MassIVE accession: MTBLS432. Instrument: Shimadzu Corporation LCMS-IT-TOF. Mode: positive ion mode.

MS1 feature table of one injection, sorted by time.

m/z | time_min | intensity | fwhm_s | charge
187.072 | 0.75 | 2.9e4 | 5 | -
351.172 | 0.77 | 1.6e5 | 6 | -
279.156 | 0.77 | 1.0e5 | 8 | -
412.131 | 0.77 | 4.2e4 | 7 | -
263.014 | 0.77 | 2.8e4 | 4 | -
259.391 | 0.79 | 2.0e5 | 3 | -
247.133 | 0.79 | 1.9e5 | 8 | -
303.037 | 0.79 | 5.7e4 | 7 | -
301.148 | 0.80 | 1.3e5 | 6 | -
173.092 | 0.82 | 3.6e5 | 6 | -
321.009 | 0.82 | 2.3e5 | 9 | -
391.279 | 0.82 | 1.3e5 | 10 | -
388.160 | 0.82 | 1.2e5 | 7 | -
329.002 | 0.84 | 8.5e4 | 6 | -
268.080 | 0.84 | 3.6e4 | 7 | -
259.462 | 0.85 | 2.4e5 | 5 | -
525.135 | 0.85 | 1.9e4 | 7 | -
334.158 | 0.87 | 1.4e5 | 9 | -
545.128 | 0.87 | 9.8e4 | 5 | -
347.090 | 0.87 | 7.2e4 | 8 | -
515.141 | 0.87 | 3.5e4 | 8 | -
259.770 | 0.87 | 2.2e4 | 5 | -
392.123 | 0.89 | 6.5e4 | 5 | -
305.034 | 0.90 | 1.4e5 | 5 | -
467.135 | 0.90 | 5.6e4 | 10 | -
504.983 | 0.90 | 2.2e4 | 5 | -
306.985 | 0.94 | 2.6e5 | 6 | -
230.117 | 0.94 | 2.4e5 | 8 | -
194.042 | 0.94 | 1.0e5 | 9 | -
409.019 | 0.95 | 3.1e5 | 5 | 1
467.062 | 0.95 | 1.4e5 | 5 | -
195.078 | 0.95 | 7.0e4 | 5 | -
391.286 | 0.95 | 5.4e4 | 7 | -
215.288 | 0.95 | 3.2e4 | 6 | -
196.060 | 0.97 | 3.1e5 | 4 | -
437.970 | 0.97 | 2.0e5 | 7 | -
312.112 | 0.97 | 1.6e5 | 8 | -
520.192 | 0.99 | 4.5e4 | 8 | -
316.133 | 1.00 | 2.5e5 | 8 | -
301.148 | 1.00 | 2.3e5 | 3 | -
366.146 | 1.00 | 2.2e5 | 13 | -
375.152 | 1.00 | 1.7e5 | 13 | -
432.166 | 1.00 | 3.4e4 | 17 | -
428.067 | 1.02 | 2.7e5 | 6 | -
407.169 | 1.02 | 2.1e5 | 4 | -
359.190 | 1.02 | 1.5e5 | 4 | -
394.187 | 1.02 | 2.3e4 | 7 | -
247.128 | 1.04 | 3.2e5 | 9 | -
194.047 | 1.04 | 1.1e5 | 5 | -
371.112 | 1.05 | 3.1e5 | 8 | -
205.123 | 1.05 | 2.5e5 | 8 | -
200.093 | 1.05 | 1.5e5 | 5 | -
204.386 | 1.05 | 3.3e4 | 8 | -
391.279 | 1.09 | 1.1e5 | 8 | -
705.184 | 1.10 | 2.4e5 | 4 | -
706.176 | 1.10 | 3.2e4 | 7 | -
274.119 | 1.12 | 3.1e5 | 10 | -
283.046 | 1.12 | 2.2e5 | 3 | -
375.146 | 1.12 | 2.0e5 | 5 | -
240.095 | 1.12 | 1.6e5 | 6 | -
156.068 | 1.14 | 3.3e5 | 4 | -
337.062 | 1.14 | 3.0e5 | 7 | -
417.855 | 1.14 | 1.6e5 | 4 | 3
168.067 | 1.14 | 3.7e4 | 7 | -
208.061 | 1.15 | 2.4e5 | 10 | -
229.501 | 1.15 | 1.5e5 | 4 | -
345.143 | 1.15 | 1.2e5 | 9 | -
556.153 | 1.15 | 7.2e4 | 6 | -
229.328 | 1.15 | 3.5e4 | 19 | -
238.076 | 1.17 | 2.7e5 | 7 | -
409.018 | 1.17 | 2.4e5 | 4 | -
200.092 | 1.17 | 1.2e5 | 5 | -
228.095 | 1.19 | 3.5e5 | 7 | -
260.124 | 1.19 | 2.6e5 | 5 | -
266.068 | 1.19 | 6.5e4 | 6 | -
229.721 | 1.20 | 8.4e4 | 8 | -
262.432 | 1.22 | 3.1e5 | 4 | -
214.086 | 1.22 | 1.4e5 | 8 | -
428.066 | 1.22 | 1.2e5 | 11 | -
209.090 | 1.22 | 4.4e4 | 7 | -
464.017 | 1.22 | 2.9e4 | 9 | -
211.120 | 1.24 | 7.8e4 | 4 | -
288.112 | 1.25 | 2.9e5 | 8 | -
230.113 | 1.25 | 2.2e5 | 5 | -
364.059 | 1.25 | 1.4e5 | 9 | -
418.152 | 1.25 | 1.3e5 | 6 | -
227.103 | 1.27 | 2.3e5 | 9 | -
220.127 | 1.27 | 2.1e5 | 6 | -
432.186 | 1.27 | 1.4e5 | 5 | -
311.043 | 1.27 | 1.4e5 | 4 | -
240.097 | 1.27 | 1.2e5 | 5 | -
336.128 | 1.27 | 7.3e4 | 4 | -
201.085 | 1.29 | 3.4e5 | 4 | -
430.196 | 1.30 | 3.4e5 | 8 | 1
217.116 | 1.30 | 4.4e4 | 6 | -
386.148 | 1.30 | 3.9e4 | 16 | -
229.687 | 1.30 | 2.3e4 | 15 | -
229.967 | 1.30 | 1.9e4 | 12 | -
288.118 | 1.32 | 2.6e5 | 11 | -
346.099 | 1.34 | 1.9e5 | 4 | -
215.140 | 1.34 | 1.2e5 | 5 | -
314.033 | 1.34 | 6.1e4 | 11 | -
310.101 | 1.34 | 4.2e4 | 7 | -
241.443 | 1.34 | 2.9e4 | 18 | -
213.123 | 1.35 | 2.5e5 | 13 | -
402.115 | 1.35 | 2.3e5 | 6 | -
359.148 | 1.35 | 1.9e5 | 6 | -
195.024 | 1.35 | 4.6e4 | 6 | -
178.000 | 1.37 | 1.2e5 | 5 | -
154.074 | 1.37 | 4.7e4 | 4 | -
195.072 | 1.37 | 2.9e4 | 4 | -
274.117 | 1.39 | 2.2e5 | 7 | -
256.094 | 1.39 | 2.2e5 | 5 | -
340.124 | 1.39 | 3.3e4 | 9 | -
617.242 | 1.39 | 2.6e4 | 12 | -
501.119 | 1.40 | 3.5e5 | 5 | -
517.091 | 1.40 | 2.5e5 | 8 | -
295.129 | 1.42 | 3.6e5 | 6 | 1
372.177 | 1.42 | 4.3e4 | 5 | -
309.057 | 1.44 | 2.0e5 | 5 | -
298.436 | 1.44 | 2.9e4 | 4 | -
182.081 | 1.45 | 3.5e5 | 4 | -
165.054 | 1.45 | 2.6e5 | 4 | -
255.101 | 1.45 | 1.1e5 | 4 | -
293.017 | 1.47 | 1.7e5 | 5 | -
325.029 | 1.47 | 1.2e5 | 7 | -
274.011 | 1.47 | 2.9e4 | 9 | -
210.078 | 1.47 | 2.2e4 | 9 | -
352.122 | 1.49 | 3.0e5 | 4 | -
327.072 | 1.49 | 1.1e5 | 8 | -
394.174 | 1.49 | 3.6e4 | 7 | -
433.190 | 1.49 | 2.9e4 | 8 | -
378.130 | 1.52 | 1.5e5 | 7 | -
248.442 | 1.52 | 4.1e4 | 4 | -
167.073 | 1.52 | 3.2e4 | 7 | -
220.082 | 1.52 | 2.3e4 | 6 | -
301.087 | 1.54 | 1.5e5 | 3 | -
374.146 | 1.54 | 1.0e5 | 7 | -
274.123 | 1.55 | 3.2e5 | 20 | -
293.120 | 1.55 | 1.6e5 | 8 | -
360.067 | 1.55 | 1.9e4 | 9 | -
261.144 | 1.57 | 2.3e5 | 6 | -
253.129 | 1.57 | 2.0e5 | 7 | -
271.445 | 1.57 | 1.7e5 | 7 | -
624.186 | 1.57 | 1.5e5 | 8 | -
271.825 | 1.57 | 3.6e4 | 6 | -
272.443 | 1.57 | 2.9e4 | 6 | -
541.704 | 1.57 | 2.6e4 | 5 | -
474.264 | 1.59 | 1.3e5 | 6 | -
483.076 | 1.59 | 7.0e4 | 12 | -
329.003 | 1.60 | 1.3e5 | 16 | -
205.139 | 1.60 | 8.4e4 | 9 | -
388.211 | 1.60 | 5.2e4 | 5 | -
361.206 | 1.62 | 2.4e5 | 5 | 1
378.139 | 1.62 | 8.3e4 | 5 | -
280.167 | 1.64 | 1.4e5 | 8 | -
392.169 | 1.64 | 3.3e4 | 13 | -
370.052 | 1.64 | 2.9e4 | 6 | -
243.161 | 1.65 | 7.2e4 | 5 | -
172.109 | 1.65 | 3.9e4 | 5 | -
285.083 | 1.67 | 2.0e5 | 6 | -
316.162 | 1.67 | 4.9e4 | 5 | -
237.088 | 1.69 | 3.5e5 | 6 | -
416.209 | 1.69 | 3.2e5 | 5 | -
332.093 | 1.69 | 3.1e5 | 5 | -
267.144 | 1.69 | 9.8e4 | 11 | -
354.080 | 1.69 | 8.5e4 | 5 | -
169.096 | 1.69 | 5.6e4 | 5 | -
213.116 | 1.69 | 5.1e4 | 7 | -
415.117 | 1.69 | 4.9e4 | 5 | -
247.128 | 1.70 | 2.0e5 | 8 | -
170.091 | 1.70 | 9.9e4 | 7 | -
205.022 | 1.70 | 4.9e4 | 23 | -
215.135 | 1.70 | 2.3e4 | 7 | -
143.034 | 1.72 | 1.7e5 | 7 | -
394.150 | 1.72 | 1.5e5 | 5 | -
384.207 | 1.72 | 1.5e5 | 6 | -
459.245 | 1.72 | 1.3e5 | 7 | -
229.687 | 1.72 | 2.6e4 | 28 | -
265.051 | 1.72 | 2.6e4 | 10 | -
229.441 | 1.72 | 2.0e4 | 11 | -
343.158 | 1.74 | 3.1e5 | 9 | -
392.284 | 1.74 | 2.9e4 | 10 | -
341.142 | 1.75 | 2.9e5 | 5 | -
214.089 | 1.75 | 2.0e5 | 28 | -
262.128 | 1.75 | 1.8e5 | 7 | -
266.069 | 1.75 | 3.5e4 | 7 | -
363.997 | 1.77 | 1.2e5 | 6 | -
233.117 | 1.77 | 7.6e4 | 6 | -
286.406 | 1.77 | 3.6e4 | 4 | -
230.158 | 1.79 | 2.1e5 | 12 | -
303.986 | 1.79 | 1.6e5 | 3 | -
347.155 | 1.79 | 1.2e5 | 12 | -
284.023 | 1.79 | 8.6e4 | 5 | -
344.101 | 1.79 | 2.6e4 | 11 | -
241.442 | 1.79 | 2.3e4 | 18 | -
274.120 | 1.80 | 2.6e5 | 10 | -
329.143 | 1.80 | 1.9e5 | 13 | 1
202.054 | 1.80 | 5.2e4 | 8 | -
156.066 | 1.80 | 3.9e4 | 15 | -
402.134 | 1.80 | 3.2e4 | 5 | -
329.007 | 1.82 | 1.8e5 | 9 | -
298.095 | 1.82 | 1.2e5 | 4 | -
420.125 | 1.82 | 1.0e5 | 8 | -
177.105 | 1.82 | 4.4e4 | 4 | -
229.501 | 1.84 | 2.4e4 | 14 | -
353.777 | 1.84 | 2.3e4 | 5 | -
213.122 | 1.85 | 2.0e5 | 5 | -
338.167 | 1.85 | 1.7e5 | 7 | -
339.165 | 1.85 | 4.5e4 | 5 | -
220.998 | 1.87 | 3.9e4 | 6 | -
353.045 | 1.89 | 1.9e5 | 8 | -
313.050 | 1.89 | 8.3e4 | 7 | -
389.039 | 1.90 | 3.9e4 | 4 | -
208.059 | 1.92 | 2.7e5 | 6 | -
288.020 | 1.92 | 1.1e5 | 4 | -
225.086 | 1.94 | 3.6e5 | 8 | -
418.991 | 1.94 | 7.4e4 | 5 | -
279.156 | 1.94 | 6.6e4 | 14 | -
335.068 | 1.95 | 3.4e4 | 8 | -
294.100 | 1.97 | 3.5e5 | 4 | -
252.074 | 1.97 | 3.4e5 | 8 | -
341.086 | 1.97 | 7.1e4 | 5 | -
289.036 | 1.97 | 2.4e4 | 8 | -
242.160 | 1.99 | 1.9e5 | 11 | -
327.010 | 1.99 | 1.9e5 | 19 | -
229.441 | 1.99 | 1.9e4 | 15 | -
215.138 | 2.00 | 1.2e5 | 5 | -
275.122 | 2.00 | 6.8e4 | 14 | -
220.999 | 2.00 | 4.2e4 | 7 | -
240.088 | 2.00 | 3.6e4 | 11 | -
149.027 | 2.00 | 1.9e4 | 7 | -
220.991 | 2.02 | 9.3e4 | 8 | -
229.494 | 2.02 | 2.6e4 | 15 | -
347.151 | 2.04 | 2.9e5 | 4 | -
329.004 | 2.04 | 1.5e5 | 14 | 1
392.284 | 2.05 | 5.2e4 | 11 | -
314.092 | 2.07 | 2.0e5 | 4 | -
240.040 | 2.07 | 6.0e4 | 9 | -
267.739 | 2.09 | 2.7e5 | 6 | -
267.438 | 2.09 | 2.2e5 | 6 | -
416.176 | 2.09 | 1.1e5 | 8 | -
268.337 | 2.09 | 2.9e4 | 6 | -
174.995 | 2.10 | 2.3e4 | 14 | -
251.068 | 2.12 | 5.3e4 | 6 | -
492.244 | 2.12 | 2.9e4 | 8 | -
340.062 | 2.14 | 1.3e5 | 7 | -
164.074 | 2.14 | 5.9e4 | 4 | -
430.167 | 2.15 | 1.2e5 | 5 | -
265.089 | 2.17 | 1.7e5 | 9 | -
611.208 | 2.17 | 1.5e5 | 5 | -
175.088 | 2.19 | 2.4e5 | 5 | -
422.193 | 2.19 | 2.0e5 | 4 | -
526.123 | 2.22 | 2.1e5 | 6 | -
179.154 | 2.22 | 1.8e5 | 3 | -
154.051 | 2.22 | 4.6e4 | 5 | -
527.134 | 2.22 | 2.7e4 | 5 | -
282.145 | 2.24 | 1.5e5 | 7 | -
301.139 | 2.24 | 1.1e5 | 6 | -
168.061 | 2.25 | 4.9e4 | 5 | -
332.143 | 2.25 | 4.1e4 | 6 | -
382.069 | 2.25 | 1.9e4 | 8 | -
174.124 | 2.27 | 3.6e5 | 5 | -
347.151 | 2.27 | 2.2e5 | 8 | -
158.081 | 2.27 | 1.1e5 | 5 | -
337.093 | 2.27 | 2.6e4 | 8 | -
406.099 | 2.29 | 9.2e4 | 5 | -
289.083 | 2.29 | 8.0e4 | 6 | -
423.084 | 2.29 | 6.4e4 | 6 | -
472.198 | 2.29 | 4.2e4 | 11 | -
239.106 | 2.30 | 3.1e5 | 5 | -
531.129 | 2.30 | 2.4e5 | 5 | -
391.095 | 2.30 | 2.2e5 | 6 | 1
526.172 | 2.30 | 1.7e5 | 5 | -
353.047 | 2.30 | 1.1e5 | 6 | -
297.538 | 2.30 | 2.6e4 | 5 | -
357.167 | 2.32 | 1.0e5 | 8 | -
307.025 | 2.32 | 9.5e4 | 7 | -
328.163 | 2.32 | 6.5e4 | 13 | -
312.120 | 2.32 | 3.6e4 | 7 | -
311.123 | 2.34 | 3.0e5 | 6 | -
288.109 | 2.34 | 2.9e4 | 10 | -
274.121 | 2.35 | 3.0e5 | 34 | -
448.151 | 2.35 | 2.0e5 | 5 | -
327.009 | 2.35 | 1.4e5 | 24 | -
329.007 | 2.35 | 1.4e5 | 7 | -
343.158 | 2.35 | 8.3e4 | 10 | -
242.035 | 2.35 | 4.1e4 | 7 | -
285.155 | 2.37 | 4.9e4 | 4 | -
352.115 | 2.37 | 4.9e4 | 10 | -
428.211 | 2.39 | 1.7e5 | 5 | -
471.168 | 2.39 | 7.6e4 | 5 | -
418.091 | 2.40 | 1.4e5 | 5 | -
164.039 | 2.40 | 1.3e5 | 4 | -
455.706 | 2.40 | 1.0e5 | 4 | -
322.053 | 2.40 | 9.6e4 | 11 | -
365.009 | 2.40 | 8.7e4 | 4 | -
455.602 | 2.40 | 6.4e4 | 6 | -
239.452 | 2.40 | 2.8e4 | 5 | -
255.372 | 2.40 | 1.9e4 | 4 | -
222.079 | 2.42 | 2.6e5 | 4 | -
157.096 | 2.42 | 1.7e5 | 5 | -
277.987 | 2.42 | 1.1e5 | 9 | -
299.153 | 2.42 | 1.0e5 | 5 | -
214.089 | 2.44 | 1.7e5 | 6 | -
294.218 | 2.45 | 2.5e5 | 6 | -
330.175 | 2.45 | 1.9e5 | 8 | -
262.020 | 2.45 | 1.8e5 | 5 | -
283.139 | 2.45 | 1.4e5 | 6 | -
348.188 | 2.45 | 8.5e4 | 6 | -
153.062 | 2.45 | 2.3e4 | 6 | -
386.119 | 2.47 | 2.3e5 | 8 | -
507.179 | 2.47 | 1.7e5 | 5 | -
483.088 | 2.47 | 1.2e5 | 6 | -
291.073 | 2.49 | 2.8e5 | 7 | -
356.175 | 2.49 | 1.5e5 | 5 | -
616.262 | 2.49 | 1.2e5 | 7 | -
559.150 | 2.50 | 3.3e5 | 5 | -
309.165 | 2.50 | 1.8e5 | 4 | -
270.093 | 2.50 | 1.4e5 | 6 | -
270.158 | 2.50 | 6.5e4 | 11 | -
275.114 | 2.52 | 2.7e5 | 5 | -
302.064 | 2.52 | 1.9e5 | 9 | -
272.124 | 2.54 | 2.0e5 | 8 | -
302.068 | 2.54 | 1.9e5 | 8 | -
318.034 | 2.54 | 4.9e4 | 12 | -
314.075 | 2.54 | 1.9e4 | 9 | -
280.165 | 2.55 | 2.4e5 | 4 | -
267.134 | 2.55 | 1.7e5 | 9 | -
327.002 | 2.55 | 1.6e5 | 5 | -
508.732 | 2.55 | 1.1e5 | 12 | -
450.224 | 2.55 | 3.6e4 | 19 | -
271.080 | 2.55 | 3.4e4 | 7 | -
375.116 | 2.59 | 3.3e5 | 5 | -
315.160 | 2.59 | 2.2e5 | 5 | -
293.127 | 2.60 | 3.5e4 | 16 | -
283.125 | 2.64 | 2.1e5 | 5 | -
291.134 | 2.64 | 1.8e5 | 9 | -
391.281 | 2.64 | 1.7e5 | 136 | -
174.996 | 2.64 | 3.6e4 | 6 | -
346.054 | 2.67 | 2.7e5 | 9 | -
343.157 | 2.67 | 2.1e5 | 10 | -
452.202 | 2.67 | 1.2e5 | 8 | -
269.113 | 2.69 | 2.2e5 | 5 | -
253.085 | 2.69 | 6.3e4 | 9 | -
449.719 | 2.69 | 4.2e4 | 15 | -
319.231 | 2.72 | 3.6e5 | 4 | -
215.102 | 2.72 | 2.3e5 | 10 | -
422.191 | 2.72 | 5.8e4 | 6 | -
297.152 | 2.74 | 3.1e5 | 7 | -
243.045 | 2.74 | 6.7e4 | 5 | -
253.078 | 2.74 | 2.9e4 | 8 | -
295.123 | 2.75 | 1.9e5 | 10 | -
363.197 | 2.75 | 1.1e5 | 4 | -
345.185 | 2.75 | 8.7e4 | 5 | -
149.027 | 2.75 | 4.6e4 | 11 | -
449.230 | 2.75 | 3.1e4 | 14 | -
307.390 | 2.75 | 2.9e4 | 6 | -
301.139 | 2.77 | 2.5e5 | 7 | -
311.131 | 2.77 | 1.3e5 | 4 | -
220.998 | 2.77 | 4.9e4 | 25 | -
303.067 | 2.79 | 5.0e4 | 6 | -
275.129 | 2.79 | 3.7e4 | 8 | -
307.714 | 2.79 | 1.9e4 | 4 | -
160.972 | 2.80 | 2.9e4 | 4 | -
240.036 | 2.82 | 2.5e5 | 7 | -
392.284 | 2.82 | 4.4e4 | 22 | -
369.196 | 2.84 | 5.5e4 | 6 | -
291.061 | 2.84 | 3.4e4 | 4 | -
392.294 | 2.85 | 3.2e4 | 13 | -
174.989 | 2.85 | 3.1e4 | 7 | -
329.202 | 2.87 | 3.6e4 | 4 | -
158.029 | 2.89 | 3.1e4 | 7 | -
266.069 | 2.95 | 5.9e4 | 9 | -
301.147 | 2.95 | 3.6e4 | 11 | -
329.001 | 2.97 | 1.6e5 | 6 | -
245.149 | 2.97 | 7.3e4 | 6 | -
274.122 | 3.00 | 3.1e5 | 33 | -
300.146 | 3.02 | 2.9e4 | 6 | -
215.050 | 3.04 | 1.1e5 | 7 | -
344.188 | 3.04 | 7.9e4 | 7 | -
311.121 | 3.04 | 5.7e4 | 5 | -
205.022 | 3.04 | 5.2e4 | 18 | -
329.002 | 3.07 | 1.4e5 | 12 | -
332.080 | 3.07 | 9.1e4 | 5 | -
320.097 | 3.07 | 5.4e4 | 7 | -
325.049 | 3.09 | 7.8e4 | 7 | -
341.085 | 3.09 | 6.8e4 | 10 | -
406.144 | 3.09 | 3.6e4 | 5 | -
215.138 | 3.10 | 2.2e5 | 12 | -
212.089 | 3.10 | 2.0e5 | 7 | -
172.097 | 3.12 | 1.6e5 | 5 | -
327.004 | 3.12 | 1.4e5 | 10 | -
320.160 | 3.12 | 5.7e4 | 5 | -
339.067 | 3.14 | 2.1e5 | 7 | -
482.149 | 3.15 | 1.9e5 | 8 | -
307.063 | 3.15 | 1.6e5 | 20 | -
241.130 | 3.15 | 1.6e5 | 6 | -
309.045 | 3.17 | 3.2e5 | 5 | -
271.471 | 3.17 | 2.6e4 | 5 | -
